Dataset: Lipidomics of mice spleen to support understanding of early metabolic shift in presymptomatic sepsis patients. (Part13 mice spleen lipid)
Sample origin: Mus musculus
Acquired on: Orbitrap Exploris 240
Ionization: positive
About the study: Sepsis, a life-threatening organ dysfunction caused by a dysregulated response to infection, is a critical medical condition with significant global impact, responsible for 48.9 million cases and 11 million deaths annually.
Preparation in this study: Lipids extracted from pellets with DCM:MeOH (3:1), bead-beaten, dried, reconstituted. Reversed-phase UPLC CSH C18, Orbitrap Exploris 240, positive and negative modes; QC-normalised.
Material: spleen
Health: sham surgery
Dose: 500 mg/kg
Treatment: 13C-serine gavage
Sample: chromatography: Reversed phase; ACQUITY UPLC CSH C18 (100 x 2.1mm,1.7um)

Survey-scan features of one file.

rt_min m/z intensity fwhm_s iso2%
3.52 530.376 3.6e5 3 -
3.52 716.193 3.3e5 4 -
3.53 558.406 1.0e6 4 -
3.53 690.140 8.2e5 3 46
3.53 485.318 4.0e5 4 -
3.56 473.318 2.3e6 4 6
3.56 518.376 8.7e5 4 -
3.56 532.392 5.5e5 3 -
3.57 584.451 1.1e6 4 -
3.57 543.100 3.7e5 3 21
3.58 299.062 2.6e6 4 -
3.58 580.192 1.6e6 4 31
3.58 223.064 1.5e6 4 -
3.58 297.082 1.1e6 5 -
3.58 559.074 1.0e6 4 41
3.58 503.107 9.4e5 4 28
3.58 281.053 6.5e5 5 -
3.58 300.061 5.8e5 4 -
3.58 225.043 4.2e5 4 -
3.58 301.058 3.5e5 4 -
3.59 688.198 4.7e5 4 45
3.60 552.160 3.3e5 5 -
3.62 478.178 1.2e6 4 27
3.62 589.346 3.4e5 7 -
3.62 499.107 3.2e5 3 -
3.63 355.070 1.2e6 4 22
3.64 362.298 2.4e6 5 -
3.65 688.162 8.3e5 6 46
3.67 562.402 1.9e6 4 8
3.67 489.313 8.7e5 4 -
3.67 534.371 3.4e5 4 -
3.69 481.284 3.1e6 3 -
3.69 560.423 1.9e6 4 -
3.69 497.258 1.8e6 3 -
3.69 546.407 1.6e6 3 -
3.69 502.345 1.2e6 3 -
3.69 490.344 6.2e5 2 -
3.74 285.010 3.5e6 5 -
3.75 651.148 3.2e6 5 -
3.75 729.225 3.0e6 6 -
3.75 227.451 2.7e6 6 -
3.75 743.240 2.2e6 5 -
3.76 268.978 3.4e6 4 -
3.76 227.449 2.9e6 3 -
3.76 224.063 2.7e6 5 -
3.76 281.051 2.4e6 5 -
3.76 711.166 2.3e6 6 -
3.79 633.151 3.2e6 6 -
3.79 521.118 3.0e6 4 -
3.80 649.123 1.7e6 4 -
3.80 388.394 1.1e6 56 -
3.80 670.241 9.7e5 4 -
3.82 360.363 4.5e5 54 -
3.82 716.193 4.0e5 3 -
3.83 544.391 1.3e6 5 -
3.83 852.232 3.2e5 3 -
3.83 800.580 3.1e5 5 -
3.84 499.334 2.9e6 5 5
3.86 354.410 1.9e6 5 -
3.86 798.564 5.0e5 5 -
3.86 558.406 4.5e5 5 -
3.86 600.454 3.7e5 3 -
3.86 612.164 3.4e5 5 -
3.86 521.315 3.0e5 5 -
3.88 419.350 4.7e5 5 -
3.89 669.154 8.1e5 4 -
3.89 670.153 6.2e5 4 29
3.89 709.145 6.0e5 4 48
3.93 340.394 3.1e6 5 4
3.93 860.544 1.8e6 5 15
3.93 360.324 1.1e6 5 -
3.93 560.423 8.3e5 5 -
3.93 487.334 5.9e5 3 -
3.93 422.294 3.8e5 5 -
3.93 321.315 3.0e5 4 -
3.96 744.224 6.5e5 5 48
3.96 716.194 4.1e5 5 50
3.98 824.580 3.4e5 9 -
4.01 612.164 3.1e5 14 -
4.02 886.559 5.2e5 5 20
4.02 836.254 4.0e5 4 57
4.03 593.158 1.1e6 4 32
4.03 371.240 5.1e5 5 -
4.03 780.191 4.1e5 3 57
4.03 800.581 3.9e5 4 -
4.03 419.316 3.1e5 16 -
4.04 706.189 3.1e6 3 17
4.04 760.254 2.9e6 5 47
4.04 586.439 2.7e6 4 9
4.04 822.147 2.6e6 5 70
4.04 513.349 2.0e6 4 6
4.04 746.238 1.4e6 5 50
4.04 772.549 3.0e5 4 -
4.05 572.421 6.8e5 5 -
4.05 558.405 4.4e5 5 -
4.05 841.499 4.2e5 5 -
4.05 850.179 3.2e5 5 79
4.06 732.223 3.7e6 4 52
4.06 836.544 2.5e6 8 18
4.06 709.147 1.4e6 5 51
4.06 725.121 6.7e5 5 58
4.06 819.517 5.1e5 4 -
4.06 499.334 3.5e5 5 -
4.07 538.181 2.8e6 5 33
4.07 656.226 6.4e5 14 -
4.07 429.089 5.0e5 6 24
4.08 515.478 1.3e6 5 -
4.08 508.376 1.2e6 5 8
4.08 529.494 1.1e6 5 -
4.08 398.399 8.0e5 4 -
4.08 460.363 3.8e5 5 -
4.10 852.230 1.8e6 5 59
4.10 270.243 1.0e6 5 -
4.11 489.313 3.1e5 5 -
4.12 705.213 4.0e6 6 13
4.12 730.245 3.8e6 4 51
4.12 505.087 1.9e6 5 32
4.12 675.677 1.3e6 4 15
4.12 685.186 9.9e5 5 -
4.12 577.126 9.8e5 4 36
4.12 723.143 8.8e5 5 51
4.12 312.326 8.3e5 4 -
4.12 489.055 7.9e5 5 35
4.12 686.186 7.6e5 4 -
4.12 745.263 6.6e5 5 -
4.12 716.229 3.3e5 6 -
4.13 746.260 5.7e5 5 -
4.14 707.169 9.8e5 4 -
4.14 687.186 5.6e5 7 -
4.14 446.120 3.4e5 7 -
4.14 360.324 3.2e5 6 -
4.15 503.107 2.4e6 4 27
4.15 638.271 2.0e6 4 38
4.15 355.070 5.8e5 9 -
4.15 623.235 4.4e5 4 -
4.15 798.563 3.9e5 10 -
4.15 281.053 3.8e5 5 -
4.15 536.165 3.8e5 5 -
4.15 361.274 3.3e5 6 -
4.15 652.285 3.1e5 4 -
4.16 202.078 3.9e6 5 -
4.16 371.101 2.5e6 5 17
4.16 299.062 1.7e6 5 15
4.16 598.148 1.4e6 9 51
4.16 593.158 1.1e6 6 -
4.16 203.086 1.0e6 4 -
4.16 617.153 1.0e6 3 44
4.16 209.102 5.3e5 4 -
4.16 610.239 4.4e5 4 -
4.16 764.163 4.2e5 3 -
4.16 415.038 3.2e5 4 -
4.16 649.124 3.1e5 11 -
4.17 579.197 3.9e5 4 -
4.18 1006.768 1.1e6 5 -
4.18 336.260 5.7e5 4 -
4.18 657.228 4.2e5 8 -
4.18 850.178 4.1e5 4 -
4.19 822.147 2.1e6 4 62
4.19 934.639 5.6e5 3 25
4.19 955.568 3.9e5 3 -
4.19 633.150 3.1e5 11 -
4.21 642.211 2.9e6 4 45
4.21 629.378 3.8e5 5 -
4.22 586.438 4.4e5 5 -
4.22 862.560 3.7e5 5 -
4.23 431.309 4.2e5 5 -
4.25 730.245 1.4e6 6 -
4.25 852.230 9.1e5 6 69
4.25 732.246 6.3e5 5 -
4.26 758.276 8.4e5 5 50
4.26 685.187 7.5e5 5 49
4.26 505.087 3.2e5 5 -
4.28 812.544 2.7e6 5 14
4.28 795.517 7.4e5 5 12
4.28 817.499 3.7e5 5 -
4.29 429.089 5.5e5 13 -
4.29 431.104 3.0e5 5 -
4.30 538.181 1.9e6 5 36
4.33 598.149 5.9e5 5 49
4.34 886.560 4.1e5 5 25
4.34 223.064 3.6e5 13 -
4.35 698.499 6.7e5 5 -
4.35 862.559 3.6e5 5 -
4.35 488.395 3.0e5 5 -
4.36 726.531 2.7e6 4 18
4.36 670.468 2.1e6 5 12
4.36 712.516 3.8e5 5 -
4.36 851.179 3.7e5 5 -
4.37 822.147 2.5e6 6 67
4.37 574.438 6.3e5 4 -
4.37 838.559 5.7e5 5 19
4.37 716.250 5.0e5 4 17
4.37 501.349 3.7e5 4 -
4.37 852.178 3.4e5 5 29
4.37 707.169 3.4e5 9 -
4.38 714.250 8.7e5 4 -
4.38 715.251 6.6e5 4 -
4.38 850.179 3.8e5 5 -
4.39 804.227 1.8e6 7 55
4.40 783.110 2.2e6 6 62
